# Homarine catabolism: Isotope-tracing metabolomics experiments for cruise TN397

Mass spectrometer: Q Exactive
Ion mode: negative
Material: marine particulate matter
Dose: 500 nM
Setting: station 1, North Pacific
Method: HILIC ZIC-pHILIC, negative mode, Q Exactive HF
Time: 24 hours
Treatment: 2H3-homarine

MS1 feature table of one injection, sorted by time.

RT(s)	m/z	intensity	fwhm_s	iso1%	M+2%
1113	159.0305	7.6e4	18	-	-
1113	180.0774	6.8e4	32	-	-
1113	132.0388	6.5e4	12	-	-
1113	200.0576	6.4e4	30	-	-
1113	96.0444	6.0e4	71	-	-
1113	84.0444	5.8e4	18	-	-
1113	123.0384	5.6e4	16	-	-
1114	107.0369	8.7e4	7	-	-
1114	61.0271	8.3e4	7	-	-
1114	157.0114	7.5e4	17	-	-
1114	115.0058	6.4e4	15	-	-
1114	176.0460	6.1e4	20	-	-
1114	66.0166	5.5e4	9	-	-
1114	114.0551	5.1e4	15	-	-
1115	96.0193	7.1e4	34	-	-
1115	178.0730	4.8e4	20	-	-
1116	80.0243	6.8e4	37	-	-
1116	141.0661	4.5e4	20	-	-
1117	84.0192	1.9e5	41	-	-
1117	116.0344	8.7e4	18	-	-
1117	97.0033	7.1e4	27	-	-
1117	127.0140	6.0e4	18	-	-
1117	123.0303	5.9e4	56	-	-
1117	118.0037	5.5e4	29	-	-
1117	177.0412	5.5e4	30	-	-
1117	155.0455	4.8e4	19	-	-
1117	112.0506	4.7e4	15	-	-
1117	61.0019	3.9e5	6	-	-
1117	126.0188	4.5e4	16	-	-
1118	243.1001	5.9e4	24	-	-
1118	93.0197	5.2e4	17	-	-
1118	207.9532	4.8e4	7	-	-
1118	185.0464	4.4e4	9	-	-
1119	89.9798	6.1e4	16	-	-
1120	220.0837	4.3e4	7	-	-
1121	165.0409	7.1e4	29	-	-
1121	176.0825	5.5e4	18	-	-
1121	117.0911	4.7e4	39	-	-
1122	219.0885	4.3e4	8	-	-
1123	115.0292	8.3e4	16	-	-
1123	147.0304	8.2e4	34	-	-
1123	149.0349	7.8e4	20	-	-
1123	109.9410	5.1e4	23	-	-
1123	163.0700	4.3e4	7	-	-
1123	83.0321	4.3e4	9	-	-
1124	117.0199	1.3e5	12	-	-
1124	193.0728	9.9e4	31	-	-
1124	199.0622	5.7e4	54	-	-
1124	112.0030	4.5e4	11	-	-
1125	61.0269	9.1e4	18	-	-
1125	217.0729	5.2e4	18	-	-
1125	146.9203	4.6e4	11	-	-
1126	172.0510	5.5e4	48	-	-
1126	122.0714	5.4e4	46	-	-
1126	164.0653	5.1e4	25	-	-
1126	124.0394	4.0e4	9	-	-
1128	214.0806	8.5e4	23	-	-
1128	155.0356	7.7e4	28	-	-
1129	138.9314	1.5e5	11	-	-
1129	78.9579	1.5e5	12	-	-
1129	194.9057	4.1e4	18	-	-
1130	158.9247	4.2e5	12	-	-
1130	260.8614	6.1e4	9	-	-
1130	148.0620	3.9e4	18	-	-
1131	155.0455	7.3e4	8	-	-
1131	168.0409	5.3e4	10	-	-
1131	172.0068	4.2e4	13	-	-
1132	278.8719	5.2e4	8	-	-
1132	205.1596	4.9e4	39	-	-
1133	115.0755	4.1e5	206	-	-
1133	61.0175	3.2e5	6	-	-
1134	84.0444	6.3e4	116	-	-
1136	89.9798	4.5e4	39	-	-
1137	196.0626	5.1e4	18	-	-
1138	104.0244	1.5e5	4	-	-
1138	204.0888	9.1e4	28	-	-
1138	137.0541	8.0e4	23	-	-
1138	108.0445	7.1e4	40	-	-
1138	61.0052	6.8e4	15	-	-
1138	176.0572	6.5e4	9	-	-
1138	158.0717	6.1e4	31	-	-
1138	93.0277	6.0e4	41	-	-
1138	114.0551	4.5e4	9	-	-
1138	112.0506	4.4e4	7	-	-
1138	124.0587	4.0e4	8	-	-
1139	61.0044	8.1e4	16	-	-
1140	169.0514	5.4e4	32	-	-
1140	122.0238	4.4e4	6	-	-
1144	61.0270	1.1e5	22	-	-
1144	117.0198	9.9e4	15	-	-
1144	85.0032	6.6e4	76	-	-
1144	213.0877	4.8e4	9	-	-
1144	172.0510	4.4e4	7	-	-
1145	112.0506	5.8e4	6	-	-
1145	272.9243	5.1e4	6	-	-
1145	135.9819	4.5e4	8	-	-
1146	107.0370	8.9e4	30	-	-
1146	61.0369	8.3e4	9	-	-
1147	138.0664	2.2e5	22	-	-
1147	114.0187	1.9e5	155	-	-
1147	180.0774	5.7e4	45	-	-
1147	168.0773	5.4e4	37	-	-
1147	167.0569	4.9e4	13	-	-
1147	207.0886	4.9e4	8	-	-
1147	165.0409	4.8e4	30	-	-
1147	102.0186	4.3e4	12	-	-
1148	164.0572	4.3e4	6	-	-
1149	123.0384	5.9e4	21	-	-
1149	146.0465	4.8e4	9	-	-
1150	156.0407	5.7e4	10	-	-
1150	114.0551	4.0e4	11	-	-
1151	194.9056	4.4e4	14	-	-
1152	200.0575	5.1e4	24	-	-
1152	69.0163	4.7e4	12	-	-
1152	117.0911	4.7e4	14	-	-
1153	61.0271	7.9e4	11	-	-
1153	117.0449	6.6e4	23	-	-
1153	208.9497	6.1e4	37	-	-
1153	61.0066	5.4e4	17	-	-
1153	127.0140	5.1e4	54	-	-
1153	225.0893	6.0e4	40	-	-
1154	164.9388	4.9e4	36	-	-
1155	98.9548	1.6e5	4	-	-
1155	136.9392	1.3e5	6	-	-
1155	134.8937	7.7e4	6	-	-
1155	158.0353	7.4e4	47	-	-
1155	80.0243	5.7e4	13	-	-
1155	61.0431	5.6e4	9	-	-
1155	147.0557	5.5e4	58	-	-
1155	141.0661	5.3e4	30	-	-
1155	148.0621	4.1e4	7	-	-
1156	164.0652	4.8e4	6	-	-
1156	132.0387	4.5e4	34	-	-
1156	243.0999	4.4e4	14	-	-
1157	174.0780	7.1e4	21	-	-
1157	68.0243	6.1e4	60	-	-
1157	112.0030	5.3e4	15	-	-
1158	167.0569	4.1e4	11	-	-
1160	214.0808	9.2e4	32	-	-
1161	211.0736	4.9e4	24	-	-
1161	155.0455	4.2e4	18	-	-
1162	126.0187	5.8e4	11	-	-
1163	61.0013	3.3e5	10	-	-
1164	213.0878	4.0e4	11	-	-
1165	82.9599	6.4e4	88	-	-
1165	93.0195	5.4e4	23	-	-
1165	199.1702	5.2e4	13	-	-
1165	156.0407	4.6e4	25	-	-
1168	141.0297	7.0e4	25	-	-
1168	123.0303	6.9e4	32	-	-
1168	147.0556	5.8e4	23	-	-
1168	112.0506	5.5e4	15	-	-
1168	99.0553	4.9e4	21	-	-
1168	139.0617	4.3e4	10	-	-
1169	98.0237	3.5e5	199	-	-
1169	216.0890	1.0e5	18	-	-
1169	232.0840	4.5e4	14	-	-
1170	214.0802	9.0e4	12	-	-
1170	169.0514	7.0e4	51	-	-
1170	200.0575	6.6e4	51	-	-
1170	153.0297	5.0e4	5	-	-
1170	172.0510	4.9e4	20	-	-
1170	124.0588	4.1e4	7	-	-
1171	155.0356	5.2e4	23	-	-
1171	89.9798	4.3e4	18	-	-
1172	199.0621	4.5e4	19	-	-
1173	112.0030	5.0e4	11	-	-
1173	226.0733	4.5e4	9	-	-
1174	61.0274	8.1e4	5	-	-
1174	158.0717	5.4e4	19	-	-
1174	141.0661	5.2e4	28	-	-
1174	136.0144	4.1e4	19	-	-
1175	140.0457	2.1e5	12	-	-
1175	117.0198	1.2e5	28	-	-
1175	148.0621	6.6e4	14	-	-
1175	174.9406	5.0e4	16	-	-
1175	93.0197	4.9e4	29	-	-
1175	96.0318	4.6e4	13	-	-
1175	203.0571	4.2e4	9	-	-
1176	143.0355	9.1e4	10	-	-
1176	168.0410	6.0e4	18	-	-
1176	61.0049	5.6e4	9	-	-
1176	243.0999	5.1e4	9	-	-
1176	207.0886	4.5e4	13	-	-
1176	96.0274	4.0e4	10	-	-
1176	239.1053	3.9e4	6	-	-
1177	214.0816	8.8e4	8	-	-
1177	176.0824	5.9e4	80	-	-
1177	121.0591	4.8e4	12	-	-
1178	61.1154	2.7e5	7	-	-
1178	66.0166	6.5e4	10	-	-
1178	199.0735	5.6e4	15	-	-
1178	207.9530	5.1e4	67	-	-
1178	164.0571	4.1e4	8	-	-
1178	61.0270	1.1e5	31	-	-
1178	61.0036	7.4e4	5	-	-
1178	208.9497	6.1e4	19	-	-
1178	108.0445	6.0e4	26	-	-
1178	205.1596	5.1e4	32	-	-
1179	228.0699	5.0e4	63	-	-
